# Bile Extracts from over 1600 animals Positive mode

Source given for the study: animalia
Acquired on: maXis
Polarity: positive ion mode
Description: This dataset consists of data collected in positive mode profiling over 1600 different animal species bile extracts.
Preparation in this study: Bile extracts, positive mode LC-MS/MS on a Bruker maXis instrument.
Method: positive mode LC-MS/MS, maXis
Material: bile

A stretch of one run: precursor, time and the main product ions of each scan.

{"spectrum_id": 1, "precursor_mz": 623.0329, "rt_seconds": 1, "data": [[287.9479, 51], [289.9432, 65], [290.9300, 61], [291.9401, 50], [329.9573, 44], [331.9561, 148], [333.9507, 40], [351.9599, 93], [352.9480, 40], [353.9554, 76], [373.9689, 53], [391.9786, 43], [393.9681, 234], [413.9767, 149], [415.9730, 156], [455.9867, 232], [457.9830, 69], [475.9897, 242], [477.9877, 402], [478.9890, 52], [540.0049, 999], [541.0087, 111], [558.0186, 360], [623.0323, 988]]}

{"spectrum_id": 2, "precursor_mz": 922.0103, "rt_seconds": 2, "data": [[187.0319, 51], [301.1508, 95], [558.7097, 51], [622.0485, 53], [922.0103, 999]]}

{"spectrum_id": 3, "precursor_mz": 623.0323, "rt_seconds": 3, "data": [[289.9416, 68], [331.9521, 103], [351.9605, 73], [353.9601, 45], [373.9656, 46], [393.9680, 198], [413.9745, 168], [415.9738, 145], [455.9861, 186], [457.9822, 56], [475.9919, 203], [477.9893, 397], [478.9853, 65], [540.0050, 999], [541.0063, 124], [558.0168, 338], [623.0314, 983]]}

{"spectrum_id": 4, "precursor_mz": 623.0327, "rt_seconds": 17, "data": [[269.9380, 51], [287.9473, 46], [289.9427, 67], [290.9273, 49], [331.9529, 117], [351.9607, 93], [353.9523, 56], [373.9670, 41], [393.9706, 234], [395.9661, 42], [413.9764, 157], [415.9723, 143], [455.9864, 204], [457.9796, 70], [475.9937, 254], [477.9886, 402], [478.9878, 53], [540.0060, 999], [541.0087, 135], [558.0187, 365], [623.0314, 986]]}

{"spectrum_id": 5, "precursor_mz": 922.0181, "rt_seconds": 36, "data": [[326.9196, 54], [414.8978, 63], [425.1330, 60], [789.9933, 138], [922.0159, 999]]}

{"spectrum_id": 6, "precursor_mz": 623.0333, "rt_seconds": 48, "data": [[204.9756, 40], [245.9381, 40], [287.9465, 51], [289.9406, 81], [290.9268, 52], [291.9381, 54], [329.9590, 46], [331.9530, 156], [349.9629, 45], [351.9589, 114], [352.9456, 40], [353.9548, 70], [371.9714, 41], [373.9594, 48], [393.9698, 258], [413.9749, 163], [415.9730, 153], [455.9869, 211], [457.9821, 76], [475.9908, 212], [477.9890, 474], [478.9889, 57], [540.0045, 999], [541.0084, 129], [558.0145, 367], [559.0248, 42], [623.0319, 974]]}

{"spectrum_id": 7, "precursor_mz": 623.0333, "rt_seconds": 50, "data": [[125.9946, 59], [204.9743, 40], [269.9386, 54], [287.9471, 70], [289.9442, 78], [290.9270, 47], [291.9368, 44], [329.9589, 55], [331.9558, 117], [333.9511, 45], [351.9606, 112], [353.9555, 57], [373.9666, 49], [393.9701, 302], [394.9647, 40], [395.9647, 52], [411.9838, 53], [413.9769, 175], [415.9728, 150], [455.9873, 226], [457.9800, 74], [475.9938, 263], [477.9873, 419], [478.9900, 41], [494.0046, 44], [540.0051, 999], [541.0077, 120], [558.0152, 382], [623.0316, 943]]}

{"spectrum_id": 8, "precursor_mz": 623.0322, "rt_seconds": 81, "data": [[204.9758, 40], [248.9813, 42], [287.9478, 45], [289.9433, 63], [309.9526, 41], [329.9550, 48], [331.9534, 145], [351.9647, 75], [353.9538, 44], [373.9658, 43], [393.9703, 232], [395.9666, 42], [413.9742, 128], [415.9753, 151], [455.9869, 176], [457.9795, 58], [475.9920, 212], [477.9888, 402], [478.9854, 57], [540.0062, 999], [541.0070, 113], [558.0163, 357], [623.0308, 937]]}

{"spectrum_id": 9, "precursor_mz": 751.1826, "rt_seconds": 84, "data": [[130.1302, 145], [130.1626, 999], [131.1630, 152], [622.0250, 47]]}

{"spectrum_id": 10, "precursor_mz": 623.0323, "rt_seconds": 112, "data": [[269.9388, 47], [287.9477, 59], [289.9423, 92], [291.9380, 46], [329.9586, 46], [331.9551, 140], [333.9518, 45], [351.9591, 110], [353.9527, 43], [373.9634, 50], [393.9691, 232], [413.9770, 157], [415.9710, 156], [455.9870, 197], [457.9792, 63], [475.9935, 221], [477.9897, 376], [478.9855, 51], [540.0057, 999], [541.0076, 102], [558.0178, 311], [623.0329, 901]]}

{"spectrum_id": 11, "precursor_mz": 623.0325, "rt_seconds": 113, "data": [[125.9954, 53], [269.9390, 56], [287.9457, 57], [289.9419, 83], [290.9304, 60], [309.9508, 47], [329.9590, 42], [331.9557, 161], [333.9474, 52], [349.9626, 44], [351.9615, 95], [353.9518, 46], [354.9351, 41], [373.9634, 55], [393.9698, 261], [395.9662, 48], [413.9768, 177], [415.9733, 155], [455.9864, 213], [457.9774, 72], [475.9943, 226], [477.9904, 399], [478.9869, 62], [540.0059, 999], [541.0078, 143], [558.0179, 395], [559.0140, 55], [623.0320, 986]]}

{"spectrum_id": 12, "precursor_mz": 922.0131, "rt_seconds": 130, "data": [[302.9537, 55], [318.9243, 77], [366.2726, 56], [445.1031, 58], [622.0240, 94], [643.9990, 69], [922.0190, 999]]}

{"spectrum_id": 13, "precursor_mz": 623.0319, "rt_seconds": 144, "data": [[269.9417, 61], [287.9506, 68], [289.9442, 84], [290.9264, 54], [291.9390, 47], [329.9559, 52], [331.9525, 137], [333.9523, 48], [351.9561, 90], [353.9561, 69], [371.9627, 41], [373.9614, 43], [391.9762, 45], [393.9691, 251], [395.9656, 44], [413.9734, 130], [415.9747, 142], [455.9871, 219], [457.9852, 63], [475.9957, 272], [477.9882, 438], [539.8996, 59], [540.0063, 999], [541.0130, 134], [558.0189, 353], [559.0195, 52], [623.0322, 932]]}

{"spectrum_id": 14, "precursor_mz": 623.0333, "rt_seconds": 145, "data": [[269.9375, 54], [274.9324, 44], [287.9495, 46], [289.9443, 76], [290.9223, 42], [291.9400, 45], [309.9496, 42], [311.9486, 52], [329.9613, 55], [331.9543, 159], [351.9586, 97], [353.9565, 57], [391.9770, 47], [393.9721, 292], [395.9676, 57], [413.9780, 169], [415.9703, 155], [455.9886, 207], [457.9832, 67], [475.9938, 256], [477.9061, 50], [477.9871, 411], [478.9861, 62], [540.0045, 999], [541.0073, 103], [558.0168, 350], [559.0188, 52], [623.0314, 951]]}

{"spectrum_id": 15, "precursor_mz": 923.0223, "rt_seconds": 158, "data": [[301.0717, 999], [302.0739, 145], [303.0716, 40], [923.0192, 79]]}

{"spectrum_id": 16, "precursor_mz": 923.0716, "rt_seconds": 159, "data": [[146.0887, 40], [301.0708, 999], [302.0737, 240], [303.0667, 75]]}

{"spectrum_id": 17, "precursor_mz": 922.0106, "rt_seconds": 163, "data": [[95.0110, 53], [300.9955, 96], [301.0699, 348], [302.0676, 93], [644.0128, 100], [922.0181, 999]]}

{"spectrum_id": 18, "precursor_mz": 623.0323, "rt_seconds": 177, "data": [[125.9938, 48], [289.9431, 80], [290.9263, 50], [291.9395, 41], [329.9571, 42], [331.9524, 135], [351.9600, 97], [353.9533, 89], [373.9580, 46], [391.9739, 42], [393.9710, 251], [395.9631, 41], [413.9766, 179], [415.9704, 140], [455.9872, 244], [457.9795, 84], [475.9958, 241], [477.9871, 416], [478.9802, 43], [540.0052, 999], [541.0075, 118], [558.0173, 347], [559.0210, 48], [623.0300, 893]]}

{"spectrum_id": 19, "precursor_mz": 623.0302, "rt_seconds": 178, "data": [[125.9942, 45], [269.9351, 46], [287.9464, 47], [289.9451, 77], [290.9289, 41], [291.9390, 39], [292.9266, 41], [329.9564, 40], [331.9545, 131], [333.9477, 50], [351.9599, 104], [353.9579, 58], [393.9716, 269], [395.9636, 63], [413.9738, 144], [415.9663, 119], [455.9863, 199], [457.9838, 68], [475.9944, 229], [477.9878, 443], [478.9898, 57], [540.0047, 927], [541.0074, 136], [558.0180, 329], [559.0245, 38], [623.0320, 999]]}

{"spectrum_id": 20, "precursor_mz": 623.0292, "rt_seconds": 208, "data": [[125.9933, 43], [269.9385, 50], [287.9467, 47], [289.9437, 67], [291.9388, 47], [331.9550, 107], [351.9578, 80], [353.9588, 44], [373.9644, 41], [393.9700, 258], [395.9661, 42], [413.9734, 136], [415.9715, 123], [455.9884, 174], [457.9789, 51], [475.9927, 222], [477.9900, 382], [478.9883, 40], [540.0060, 999], [541.0110, 116], [558.0179, 334], [623.0314, 859]]}

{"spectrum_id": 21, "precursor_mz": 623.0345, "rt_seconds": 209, "data": [[125.9933, 42], [269.9406, 47], [287.9485, 42], [289.9427, 55], [290.9250, 51], [291.9351, 56], [331.9542, 137], [333.9516, 51], [351.9600, 129], [353.9567, 50], [373.9569, 58], [391.9734, 50], [393.9715, 269], [395.9648, 57], [413.9743, 179], [415.9720, 173], [455.9866, 190], [457.9834, 70], [475.9944, 243], [477.9897, 444], [478.9883, 68], [494.0002, 42], [540.0053, 999], [541.0083, 123], [558.0150, 333], [559.0209, 47], [623.0331, 904]]}

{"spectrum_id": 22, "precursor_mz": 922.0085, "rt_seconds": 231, "data": [[281.0820, 314], [282.1213, 310], [301.0849, 352], [303.1177, 999]]}

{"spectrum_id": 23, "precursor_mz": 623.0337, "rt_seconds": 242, "data": [[287.9486, 70], [289.9435, 86], [290.9268, 41], [291.9352, 47], [329.9593, 42], [331.9499, 126], [333.9447, 46], [351.9604, 64], [353.9557, 53], [393.9693, 214], [395.9641, 42], [413.9745, 152], [415.9714, 138], [455.9876, 239], [457.9760, 68], [475.9946, 230], [477.9882, 376], [478.9648, 42], [478.9942, 42], [540.0056, 999], [541.0056, 118], [558.0179, 352], [623.0324, 889]]}

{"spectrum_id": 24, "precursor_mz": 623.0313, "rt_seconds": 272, "data": [[125.9967, 41], [245.9360, 53], [248.9838, 44], [269.9420, 44], [287.9472, 52], [289.9417, 65], [291.9363, 51], [329.9498, 55], [331.9532, 144], [333.9485, 50], [351.9567, 106], [353.9550, 45], [373.9607, 51], [393.9708, 234], [395.9619, 44], [411.9800, 43], [413.9765, 144], [415.9713, 152], [455.9861, 262], [457.9812, 59], [475.9954, 246], [477.9904, 399], [478.9888, 48], [540.0057, 999], [541.0095, 148], [558.0150, 337], [559.0176, 59], [623.0316, 823]]}

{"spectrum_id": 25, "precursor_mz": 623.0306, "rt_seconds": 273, "data": [[125.9951, 51], [269.9393, 45], [287.9496, 48], [289.9409, 96], [290.9294, 41], [291.9342, 55], [329.9566, 41], [331.9544, 113], [351.9561, 97], [352.9460, 47], [353.9551, 54], [391.9684, 42], [393.9673, 240], [413.9743, 149], [415.9694, 138], [455.9888, 228], [457.9805, 66], [475.9961, 218], [477.9877, 380], [478.9892, 53], [540.0046, 999], [541.0115, 150], [558.0156, 347], [559.0194, 55], [623.0317, 896]]}

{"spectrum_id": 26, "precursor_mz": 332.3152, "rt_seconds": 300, "data": [[102.1000, 40], [226.2489, 87], [270.2789, 999], [271.2293, 55], [271.2789, 336], [314.3085, 52], [315.3088, 55], [332.3174, 701]]}

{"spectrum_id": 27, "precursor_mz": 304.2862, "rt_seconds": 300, "data": [[118.0956, 74], [200.1072, 45], [256.2637, 999], [257.2682, 102], [300.9138, 46], [302.2620, 182], [304.2841, 270]]}

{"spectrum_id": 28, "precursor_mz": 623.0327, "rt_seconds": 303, "data": [[125.9941, 41], [245.9377, 48], [269.9407, 53], [287.9491, 56], [289.9476, 103], [291.9390, 50], [329.9594, 40], [331.9570, 152], [351.9601, 83], [352.9337, 43], [353.9543, 56], [373.9642, 63], [393.9647, 275], [395.9696, 66], [413.9760, 157], [415.9709, 143], [455.9848, 255], [457.9798, 63], [475.9936, 233], [477.9894, 426], [478.9952, 50], [540.0057, 999], [541.0120, 130], [558.0161, 374], [623.0320, 905]]}

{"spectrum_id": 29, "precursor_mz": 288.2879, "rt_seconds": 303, "data": [[100.0783, 97], [106.0906, 99], [118.0908, 88], [150.0049, 58], [226.2514, 43], [244.2651, 51], [268.2623, 999], [269.2634, 320], [270.2750, 167], [286.2763, 238], [288.2841, 866]]}

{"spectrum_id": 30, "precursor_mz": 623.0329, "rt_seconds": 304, "data": [[125.9941, 43], [204.9704, 41], [245.9370, 40], [274.9370, 48], [287.9503, 61], [289.9421, 69], [291.9351, 53], [292.9231, 52], [311.9493, 59], [329.9565, 40], [331.9510, 116], [333.9436, 45], [351.9567, 98], [353.9601, 49], [373.9609, 47], [393.9707, 200], [395.9552, 46], [413.9784, 163], [415.9720, 133], [455.9901, 250], [457.9867, 84], [475.9927, 251], [477.9893, 390], [478.9723, 47], [540.0065, 999], [541.0075, 123], [558.0193, 358], [559.0219, 75], [623.0327, 867]]}

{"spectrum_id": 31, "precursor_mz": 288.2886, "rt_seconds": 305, "data": [[100.0774, 72], [106.0886, 96], [107.0815, 49], [202.1105, 60], [215.0622, 61], [226.2588, 74], [227.2565, 80], [244.2099, 60], [268.2643, 365], [269.2532, 151], [269.2766, 94], [270.2799, 150], [286.2565, 99], [288.2859, 999]]}

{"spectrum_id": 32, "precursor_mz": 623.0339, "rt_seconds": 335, "data": [[125.9924, 44], [204.9725, 41], [287.9479, 43], [289.9371, 69], [290.9292, 49], [291.9365, 42], [292.9270, 47], [329.9571, 62], [331.9572, 129], [349.9640, 48], [351.9564, 93], [352.9478, 42], [353.9608, 65], [373.9626, 47], [393.9681, 232], [413.9755, 151], [415.9678, 153], [455.9818, 209], [457.9845, 59], [475.9918, 248], [477.9897, 369], [478.9767, 50], [540.0068, 999], [541.0029, 89], [558.0162, 318], [623.0334, 858]]}

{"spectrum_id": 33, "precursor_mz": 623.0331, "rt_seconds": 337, "data": [[204.9746, 46], [247.9314, 49], [269.9367, 47], [287.9470, 57], [289.9456, 90], [290.9245, 54], [291.9392, 79], [309.9521, 48], [311.9480, 50], [329.9626, 40], [331.9525, 122], [333.9443, 62], [351.9538, 69], [353.9531, 47], [373.9604, 45], [393.9706, 266], [395.9714, 46], [413.9743, 111], [415.9753, 169], [455.9851, 242], [457.9708, 77], [475.9919, 263], [477.9902, 402], [478.9787, 69], [494.0031, 40], [540.0048, 999], [541.0076, 99], [558.0171, 373], [558.9998, 44], [623.0321, 948]]}

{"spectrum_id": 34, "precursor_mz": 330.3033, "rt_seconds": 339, "data": [[106.0916, 129], [107.0770, 94], [120.1060, 130], [162.0797, 95], [183.0662, 91], [203.0228, 97], [209.1313, 93], [225.0507, 89], [259.1941, 102], [268.1732, 91], [284.0045, 93], [284.2921, 314], [312.2934, 112], [312.3189, 244], [328.2917, 157], [330.3038, 999]]}

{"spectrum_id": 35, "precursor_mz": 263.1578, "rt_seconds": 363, "data": [[124.0201, 80], [150.0263, 66], [150.9949, 51], [151.0343, 907], [152.0395, 81], [164.0361, 56], [207.0950, 999], [208.0968, 124], [263.1558, 883]]}

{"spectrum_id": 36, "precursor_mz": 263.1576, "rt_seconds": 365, "data": [[124.0279, 42], [151.0347, 999], [163.0386, 66], [207.0942, 811], [208.0978, 182], [209.0915, 74], [263.1571, 724]]}

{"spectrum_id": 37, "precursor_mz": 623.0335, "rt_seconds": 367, "data": [[204.9750, 46], [245.9359, 59], [269.9391, 62], [274.9364, 41], [287.9460, 64], [289.9434, 86], [290.9233, 43], [291.9422, 56], [329.9559, 56], [331.9510, 153], [351.9574, 109], [353.9579, 69], [373.9616, 57], [391.9783, 47], [393.9697, 260], [395.9660, 49], [413.9770, 179], [415.9688, 120], [416.9649, 42], [455.9895, 271], [457.9792, 49], [475.9925, 196], [477.9098, 48], [477.9876, 410], [478.9967, 44], [494.0065, 43], [540.0057, 999], [541.0079, 109], [558.0170, 330], [559.0194, 47], [623.0328, 910]]}

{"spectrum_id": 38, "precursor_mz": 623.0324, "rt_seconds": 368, "data": [[125.9937, 67], [269.9372, 42], [287.9439, 72], [289.9435, 67], [331.9540, 117], [333.9491, 79], [349.9653, 70], [351.9594, 139], [352.9467, 61], [353.9481, 42], [373.9641, 62], [393.9695, 272], [395.9631, 47], [413.9739, 156], [415.9764, 193], [455.9926, 211], [457.9848, 65], [475.9223, 46], [475.9956, 284], [477.9870, 408], [478.9938, 52], [540.0053, 999], [541.0098, 151], [558.0159, 290], [623.0315, 955]]}

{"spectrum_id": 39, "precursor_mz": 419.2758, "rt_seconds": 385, "data": [[122.0900, 39], [144.0309, 39], [155.0755, 53], [171.0643, 54], [173.1172, 50], [181.0263, 53], [184.0769, 45], [247.1570, 44], [293.1306, 69], [294.1432, 57], [343.1623, 39], [375.2357, 45], [377.3111, 55], [389.3452, 47], [417.3282, 42], [419.2754, 999]]}

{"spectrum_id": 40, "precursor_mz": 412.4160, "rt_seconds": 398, "data": [[100.1141, 131], [123.0822, 54], [133.1046, 56], [142.1600, 999], [143.1644, 93], [187.1203, 55], [228.0494, 60], [232.0055, 66], [233.1899, 59], [311.1931, 85], [329.1768, 55], [343.2859, 107], [366.1803, 52], [367.2018, 73], [410.3752, 241], [412.4103, 487]]}
